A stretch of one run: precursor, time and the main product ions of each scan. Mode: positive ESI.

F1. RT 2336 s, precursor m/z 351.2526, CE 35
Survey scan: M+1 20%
(333.229;40) (315.337;3) (295.303;2) (277.174;18)
(259.181;100) (243.264;3) (241.192;64) (231.172;8)
(217.224;3) (213.198;3) (199.202;3) (197.126;2)
(187.136;3) (185.131;5) (175.216;9) (173.120;4)
(171.132;3) (165.163;3) (159.128;6) (149.156;8)
(147.167;14) (145.149;4) (133.101;5) (121.093;3)
(119.019;3)

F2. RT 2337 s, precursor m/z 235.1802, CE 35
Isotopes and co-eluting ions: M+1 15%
(166.155;2) (87.070;6) (86.061;100)

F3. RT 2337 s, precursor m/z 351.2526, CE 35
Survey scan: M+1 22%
(334.220;6) (333.224;41) (315.258;3) (277.250;13)
(261.219;4) (260.278;14) (259.214;100) (243.208;2)
(242.267;9) (241.208;62) (231.205;8) (217.256;3)
(213.211;3) (199.159;5) (187.158;3) (185.127;6)
(175.157;11) (171.134;4) (163.134;6) (161.201;20)
(159.054;5) (147.033;14) (145.068;4) (133.054;7)
(131.090;2) (119.125;4) (105.115;2)

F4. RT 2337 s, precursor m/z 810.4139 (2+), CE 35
(1222.598;7) (1221.620;6) (1166.427;5) (1165.491;15)
(1164.527;17) (1066.351;7) (1065.375;7) (995.411;2)
(994.496;4) (802.456;30) (801.809;29) (794.057;5)
(793.235;3) (788.949;3) (788.263;15) (737.546;17)
(736.677;100) (728.575;2) (727.724;3) (723.516;3)
(722.736;14) (681.025;12) (680.138;55) (667.011;3)
(666.129;16) (456.263;2) (308.213;3)

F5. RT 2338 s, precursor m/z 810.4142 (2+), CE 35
(1222.410;5) (1221.506;8) (1166.501;3) (1165.485;11)
(1164.433;19) (1066.493;4) (1065.349;7) (994.464;5)
(802.144;11) (801.460;4) (793.600;6) (792.813;3)
(789.018;2) (788.069;17) (737.645;18) (736.612;100)
(728.562;4) (727.698;3) (723.715;2) (722.967;7)
(722.361;5) (681.120;11) (680.067;47) (666.158;15)
(456.169;2) (308.217;3)

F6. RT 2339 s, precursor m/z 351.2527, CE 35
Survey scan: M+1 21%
(334.259;5) (333.238;36) (315.231;2) (277.148;13)
(260.228;13) (259.147;100) (243.221;3) (242.234;7)
(241.201;72) (231.249;8) (217.264;2) (213.218;3)
(199.187;4) (185.183;5) (177.225;3) (175.090;12)
(173.225;4) (171.159;4) (163.176;5) (161.107;16)
(159.144;6) (149.173;7) (147.085;14) (145.112;4)
(135.120;8) (133.123;6) (121.121;3) (119.120;4)
(105.033;2)

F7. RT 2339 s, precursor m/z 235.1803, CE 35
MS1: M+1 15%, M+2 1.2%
(87.067;5) (86.030;100)

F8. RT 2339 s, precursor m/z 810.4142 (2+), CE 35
(1223.475;3) (1222.461;7) (1221.496;6) (1166.480;5)
(1165.441;17) (1164.435;18) (1066.528;6) (1065.423;8)
(995.415;3) (994.416;5) (802.506;24) (801.839;38)
(793.957;4) (793.223;4) (788.940;5) (788.183;16)
(737.526;21) (736.679;100) (727.823;2) (723.536;4)
(722.708;15) (680.525;46) (679.779;20) (666.614;11)
(665.891;8) (456.223;3) (308.179;3)

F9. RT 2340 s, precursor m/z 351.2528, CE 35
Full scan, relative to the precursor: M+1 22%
(334.196;6) (333.186;40) (315.230;3) (277.210;9)
(261.250;4) (260.250;15) (259.181;100) (242.282;10)
(241.191;63) (231.262;8) (213.228;3) (199.243;3)
(185.221;6) (177.166;2) (175.173;12) (173.210;4)
(171.168;4) (163.123;6) (161.117;20) (159.082;6)
(149.189;8) (147.146;13) (145.069;4) (135.139;8)
(133.113;6) (131.127;3) (119.138;4)

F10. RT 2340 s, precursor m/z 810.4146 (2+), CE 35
(1358.561;2) (1223.547;4) (1222.551;6) (1221.616;15)
(1166.541;6) (1165.477;19) (1164.469;32) (1066.564;7)
(1065.445;15) (995.522;3) (994.406;7) (802.593;3)
(801.718;21) (793.840;5) (793.170;8) (788.710;12)
(787.915;14) (738.096;6) (737.060;87) (736.392;100)
(728.517;3) (727.712;5) (723.163;13) (722.371;11)
(681.072;19) (680.065;73) (666.292;22) (665.637;2)
(626.321;3) (555.383;2) (538.286;3) (456.389;2)
(439.271;2) (308.147;4)

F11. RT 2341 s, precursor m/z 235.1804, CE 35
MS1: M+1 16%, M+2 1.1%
(166.174;2) (87.057;6) (86.073;100)

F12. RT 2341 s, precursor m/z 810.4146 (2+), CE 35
(1223.531;3) (1222.604;8) (1221.728;7) (1166.464;8)
(1165.494;21) (1164.445;15) (1067.546;2) (1066.493;8)
(1065.476;7) (995.487;4) (994.363;4) (802.963;8)
(802.209;59) (801.430;3) (794.073;5) (793.323;4)
(788.945;6) (788.251;18) (737.079;100) (736.359;29)
(728.139;3) (723.538;6) (722.692;14) (681.018;18)
(680.191;51) (679.540;2) (667.202;3) (666.208;14)
(308.223;4)

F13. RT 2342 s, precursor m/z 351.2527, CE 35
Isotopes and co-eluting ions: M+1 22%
(334.319;7) (333.214;42) (315.204;2) (277.244;12)
(261.178;5) (260.185;15) (259.239;100) (243.241;2)
(242.243;9) (241.194;67) (231.211;8) (213.177;3)
(199.196;5) (185.172;7) (175.171;12) (173.096;4)
(171.178;4) (163.146;6) (161.180;18) (159.122;6)
(147.144;11) (145.172;4) (133.113;6) (131.102;3)
(121.097;4)

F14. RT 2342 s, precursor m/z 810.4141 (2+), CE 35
(1223.568;2) (1222.505;5) (1221.491;8) (1166.552;4)
(1165.445;12) (1164.454;19) (1066.461;5) (1065.395;9)
(995.501;3) (994.429;5) (802.643;3) (801.728;14)
(794.060;4) (793.191;7) (789.015;4) (788.025;15)
(737.546;20) (736.577;100) (728.080;4) (723.074;9)
(722.407;7) (681.535;3) (680.521;35) (679.803;28)
(667.087;3) (666.178;13) (308.325;2)

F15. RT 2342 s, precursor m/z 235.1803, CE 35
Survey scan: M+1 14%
(166.176;2) (87.126;6) (86.035;100)

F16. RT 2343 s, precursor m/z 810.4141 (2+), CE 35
(1223.566;3) (1222.493;9) (1221.461;7) (1166.576;5)
(1165.536;20) (1164.491;18) (1067.536;2) (1066.478;8)
(1065.393;8) (995.463;4) (994.423;4) (802.471;37)
(801.828;31) (794.055;5) (792.977;2) (788.610;20)
(787.897;5) (780.263;2) (737.565;25) (736.697;100)
(736.088;3) (728.149;6) (723.406;4) (722.726;14)
(681.043;12) (680.169;63) (666.950;4) (666.133;14)
(538.374;2) (456.329;2) (308.178;3)

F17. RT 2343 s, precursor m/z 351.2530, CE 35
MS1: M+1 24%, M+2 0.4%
(334.206;5) (333.227;35) (315.240;3) (277.191;10)
(261.270;4) (260.255;13) (259.183;100) (243.301;3)
(242.224;10) (241.184;66) (231.214;8) (217.241;2)
(213.143;4) (199.128;3) (185.173;5) (175.161;11)
(173.072;4) (163.204;5) (161.116;17) (149.197;7)
(147.129;12) (145.082;5) (135.106;7) (131.175;2)
(121.153;3)

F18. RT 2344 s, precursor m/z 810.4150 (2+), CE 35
(1358.647;2) (1223.448;3) (1222.562;9) (1221.533;16)
(1166.500;8) (1165.433;17) (1164.508;32) (1067.470;2)
(1066.457;9) (1065.402;15) (995.449;4) (994.407;7)
(801.859;24) (794.080;8) (793.070;10) (789.089;6)
(788.123;28) (780.450;2) (737.992;7) (737.071;94)
(736.385;100) (728.138;5) (727.481;4) (723.120;13)
(722.445;15) (681.129;17) (680.091;86) (671.138;3)
(666.588;12) (665.870;14) (626.366;2) (555.315;3)
(538.202;4) (456.280;3) (439.177;3) (308.210;5)

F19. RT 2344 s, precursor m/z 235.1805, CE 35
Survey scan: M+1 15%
(166.157;2) (87.056;5) (86.047;100)

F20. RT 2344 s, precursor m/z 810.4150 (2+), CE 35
(1223.578;3) (1222.510;11) (1221.496;6) (1166.495;5)
(1165.436;22) (1164.399;18) (1067.361;3) (1066.441;9)
(1065.319;8) (995.450;5) (994.403;4) (802.459;49)
(801.764;22) (793.764;5) (792.878;3) (788.910;7)
(788.240;17) (738.058;3) (737.088;100) (736.419;44)
(728.532;4) (727.770;2) (723.565;5) (722.775;15)
(681.656;2) (680.327;73) (666.542;15) (665.794;6)
(456.260;2) (308.217;4)

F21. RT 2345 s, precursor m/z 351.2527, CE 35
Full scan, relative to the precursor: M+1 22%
(334.241;7) (333.219;39) (315.327;3) (277.267;9)
(261.293;4) (260.229;15) (259.186;100) (242.217;11)
(241.211;67) (231.177;9) (217.087;3) (213.175;3)
(199.236;4) (185.118;7) (177.160;2) (175.115;10)
(171.143;5) (163.088;5) (161.118;19) (159.183;7)
(149.140;8) (147.113;14) (145.077;5) (135.135;7)
(133.078;6) (121.092;3) (119.049;4)

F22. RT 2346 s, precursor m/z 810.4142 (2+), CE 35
(1358.562;3) (1223.559;3) (1222.574;8) (1221.534;14)
(1166.500;7) (1165.494;18) (1164.469;33) (1067.451;2)
(1066.495;7) (1065.440;15) (995.395;3) (994.400;8)
(802.029;17) (801.322;4) (794.086;6) (793.415;5)
(792.721;4) (789.086;6) (788.053;25) (737.938;8)
(737.039;88) (736.365;100) (728.492;3) (727.607;6)
(723.225;12) (722.430;11) (681.037;19) (680.069;82)
(666.986;4) (666.074;22) (657.426;3) (626.330;2)
(538.225;3) (456.185;4) (439.271;2) (308.246;4)

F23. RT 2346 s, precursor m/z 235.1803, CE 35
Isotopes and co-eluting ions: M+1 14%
(166.131;2) (87.036;5) (86.068;100)

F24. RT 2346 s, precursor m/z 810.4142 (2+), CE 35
(1223.458;3) (1222.501;8) (1221.535;7) (1166.542;6)
(1165.482;19) (1164.522;17) (1066.462;7) (1065.436;8)
(995.337;3) (994.337;3) (803.061;6) (802.164;59)
(794.037;7) (792.943;3) (788.868;3) (788.250;14)
(737.483;30) (736.719;100) (728.433;5) (723.602;3)
(722.791;17) (681.032;13) (680.142;52) (666.976;3)
(666.171;15) (308.195;3)

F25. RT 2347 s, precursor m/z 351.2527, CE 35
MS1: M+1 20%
(334.273;8) (333.180;40) (315.198;3) (305.304;2)
(277.207;10) (261.248;5) (260.201;14) (259.156;100)
(243.299;2) (242.284;9) (241.194;71) (231.166;7)
(217.215;4) (213.195;3) (199.091;4) (185.188;6)
(177.141;2) (175.169;12) (173.130;4) (171.115;3)
(163.169;5) (161.092;20) (159.078;7) (149.162;8)
(147.146;14) (145.033;5) (135.103;8) (133.118;5)
(121.150;3) (119.150;4)

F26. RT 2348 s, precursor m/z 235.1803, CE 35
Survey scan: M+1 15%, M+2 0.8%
(87.055;6) (86.067;100)

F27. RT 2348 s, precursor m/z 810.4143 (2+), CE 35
(1223.543;3) (1222.477;7) (1221.416;7) (1166.520;5)
(1165.496;16) (1164.462;16) (1067.461;2) (1066.545;8)
(1065.438;8) (995.356;3) (994.394;5) (802.551;31)
(801.816;35) (794.099;4) (793.239;4) (788.994;7)
(788.108;14) (737.504;18) (736.689;100) (728.206;4)
(723.503;3) (722.713;13) (681.511;2) (680.463;44)
(679.768;21) (671.651;2) (666.486;12) (665.792;5)
(538.285;2) (456.231;3) (308.176;3)

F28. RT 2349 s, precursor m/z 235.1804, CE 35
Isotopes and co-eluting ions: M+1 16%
(166.052;2) (87.066;6) (86.070;100)

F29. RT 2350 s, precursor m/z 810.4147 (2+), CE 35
(1223.559;3) (1222.485;4) (1221.500;8) (1166.488;4)
(1165.456;11) (1164.478;20) (1066.484;5) (1065.447;8)
(994.383;4) (801.948;29) (794.106;5) (793.337;4)
(789.123;4) (788.099;16) (737.552;19) (736.584;100)
(728.110;2) (723.756;3) (722.668;14) (681.629;3)
(680.547;30) (679.807;29) (671.440;2) (666.508;7)
(665.804;8) (538.247;2) (456.256;2) (439.143;2)
(308.299;2)

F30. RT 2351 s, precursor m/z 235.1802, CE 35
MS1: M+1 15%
(87.072;7) (86.033;100)

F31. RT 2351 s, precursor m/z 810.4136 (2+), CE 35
(1222.511;5) (1221.497;7) (1166.530;5) (1165.537;10)
(1164.523;19) (1066.449;5) (1065.450;8) (994.395;4)
(802.552;6) (801.807;25) (794.215;4) (793.220;6)
(789.103;5) (788.050;15) (737.572;26) (736.602;100)
(727.630;3) (723.039;9) (722.426;7) (680.639;29)
(679.888;31) (666.954;3) (666.090;12) (456.232;2)
(308.254;3)

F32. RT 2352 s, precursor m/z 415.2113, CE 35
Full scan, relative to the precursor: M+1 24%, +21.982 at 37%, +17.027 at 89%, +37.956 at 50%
(397.157;6) (396.264;4) (295.088;28) (279.159;4)
(277.155;11) (261.247;7) (259.065;4) (251.195;3)
(246.997;5) (243.240;4) (198.926;2) (151.170;3)
(133.128;17) (127.059;7) (119.063;100)

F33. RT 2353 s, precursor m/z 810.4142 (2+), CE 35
(1223.564;2) (1222.478;5) (1221.498;7) (1166.544;4)
(1165.504;12) (1164.471;20) (1067.438;2) (1066.442;4)
(1065.464;10) (994.475;4) (801.748;13) (794.070;4)
(793.314;6) (788.586;11) (787.808;7) (737.559;17)
(736.567;100) (727.778;4) (723.576;3) (722.624;14)
(681.489;5) (680.544;27) (679.903;33) (671.455;2)
(666.212;12) (538.376;2) (308.211;2)

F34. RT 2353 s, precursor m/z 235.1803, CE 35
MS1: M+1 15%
(87.122;5) (86.068;100)

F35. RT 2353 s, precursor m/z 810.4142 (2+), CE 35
(1222.508;5) (1221.568;8) (1166.468;6) (1165.517;9)
(1164.508;17) (1066.502;4) (1065.533;7) (994.439;4)
(802.175;26) (801.513;6) (793.692;5) (792.819;2)
(789.064;3) (788.121;16) (738.055;5) (737.429;18)
(736.581;100) (728.418;2) (723.338;5) (722.617;11)
(681.106;9) (680.074;45) (667.117;3) (666.033;11)
(456.248;3) (308.200;2)

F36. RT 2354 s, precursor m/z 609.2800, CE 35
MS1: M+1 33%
(593.290;3) (592.266;4) (578.364;35) (577.336;8)
(449.224;100) (448.188;67) (437.261;10) (436.354;10)
(435.294;4) (398.230;95) (397.257;64) (369.311;8)
(368.245;7) (366.276;12) (365.305;9) (348.230;3)
(337.309;3) (237.216;4) (236.152;7) (224.111;4)
(196.195;6) (195.076;15) (174.222;4)

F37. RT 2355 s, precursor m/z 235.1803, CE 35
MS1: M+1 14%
(87.068;6) (86.065;100)

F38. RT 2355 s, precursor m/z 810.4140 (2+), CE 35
(1359.551;2) (1223.556;4) (1222.510;8) (1221.496;8)
(1166.453;7) (1165.509;18) (1164.504;18) (1136.573;2)
(1066.386;8) (1065.511;7) (995.375;4) (994.388;4)
(802.474;40) (801.809;28) (794.419;2) (793.655;5)
(789.112;5) (788.254;14) (737.536;22) (736.761;100)
(736.112;5) (728.111;4) (723.491;3) (722.727;18)
(681.029;12) (680.169;65) (667.008;4) (666.263;14)
(538.179;2) (456.235;3) (439.178;2) (308.216;3)

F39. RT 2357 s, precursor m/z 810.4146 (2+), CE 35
(1223.543;2) (1222.513;6) (1221.477;8) (1166.586;4)
(1165.461;12) (1164.431;20) (1066.465;4) (1065.473;8)
(995.469;2) (994.481;4) (802.040;14) (801.335;4)
(793.548;9) (788.594;8) (787.892;10) (737.516;23)
(736.584;100) (727.926;5) (723.463;5) (722.613;13)
(681.067;9) (680.423;24) (679.778;26) (666.992;3)
(666.069;14) (308.190;3)

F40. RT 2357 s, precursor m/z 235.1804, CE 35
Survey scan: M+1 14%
(166.132;22) (151.032;3) (87.069;53) (86.062;100)

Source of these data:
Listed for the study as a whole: Jatropha curcas, blank sample
Mass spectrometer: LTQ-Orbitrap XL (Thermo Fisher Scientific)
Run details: isolate: KDRI2022_SE15_JC0002; dev stage: stage 2; organism: Jatropha curcas; tissue: fruit
Study: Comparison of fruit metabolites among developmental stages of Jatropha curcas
